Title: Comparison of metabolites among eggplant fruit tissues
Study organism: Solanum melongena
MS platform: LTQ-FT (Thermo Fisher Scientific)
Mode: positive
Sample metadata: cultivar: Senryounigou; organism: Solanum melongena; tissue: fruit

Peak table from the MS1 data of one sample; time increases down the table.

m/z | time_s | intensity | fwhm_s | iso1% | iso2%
480.308 | 2532 | 3.0e3 | 18 | - | -
1262.820 | 2532 | 2.0e3 | 20 | - | -
260.157 | 2532 | 1.9e3 | 18 | - | -
1228.814 | 2532 | 1.8e3 | 18 | - | -
1142.659 | 2532 | 1.8e3 | 56 | - | -
260.173 | 2532 | 1.7e3 | 23 | - | -
260.177 | 2532 | 1.3e3 | 20 | - | -
1204.815 | 2532 | 1.2e3 | 23 | - | -
1132.834 | 2532 | 1.1e3 | 11 | - | -
702.518 | 2532 | 9.8e2 | 30 | - | -
521.371 | 2534 | 3.0e3 | 16 | - | -
755.567 | 2534 | 2.1e3 | 108 | - | -
520.282 | 2534 | 1.6e3 | 25 | - | -
520.395 | 2534 | 1.4e3 | 28 | - | -
520.264 | 2534 | 1.2e3 | 30 | - | -
811.374 | 2534 | 1.1e3 | 23 | - | -
173.443 | 2534 | 9.7e2 | 18 | - | -
1123.819 | 2534 | 7.3e2 | 25 | - | -
1134.748 | 2536 | 2.2e3 | 143 | - | -
1128.614 | 2536 | 1.4e3 | 13 | - | -
173.448 | 2536 | 1.1e3 | 23 | - | -
520.255 | 2539 | 9.6e2 | 23 | - | -
740.524 | 2541 | 1.2e3 | 90 | - | -
378.016 | 2543 | 1.9e3 | 47 | - | -
1494.720 | 2543 | 1.4e3 | 28 | - | -
1133.796 | 2543 | 1.2e3 | 28 | - | -
1140.744 | 2543 | 1.2e3 | 65 | - | -
611.288 | 2546 | 1.2e3 | 31 | - | -
707.465 | 2548 | 2.8e3 | 123 | - | -
756.572 | 2548 | 1.6e3 | 44 | - | -
608.274 | 2548 | 1.0e3 | 36 | - | -
1124.556 | 2548 | 9.8e2 | 123 | - | -
117.589 | 2548 | 9.5e2 | 89 | - | -
380.024 | 2548 | 9.5e2 | 81 | - | -
709.447 | 2548 | 7.4e2 | 10 | - | -
1141.707 | 2548 | 6.2e2 | 12 | - | -
236.184 | 2551 | 2.9e3 | 55 | - | -
728.523 | 2551 | 1.7e3 | 59 | - | -
378.030 | 2551 | 1.6e3 | 13 | - | -
1119.781 | 2551 | 1.5e3 | 46 | - | -
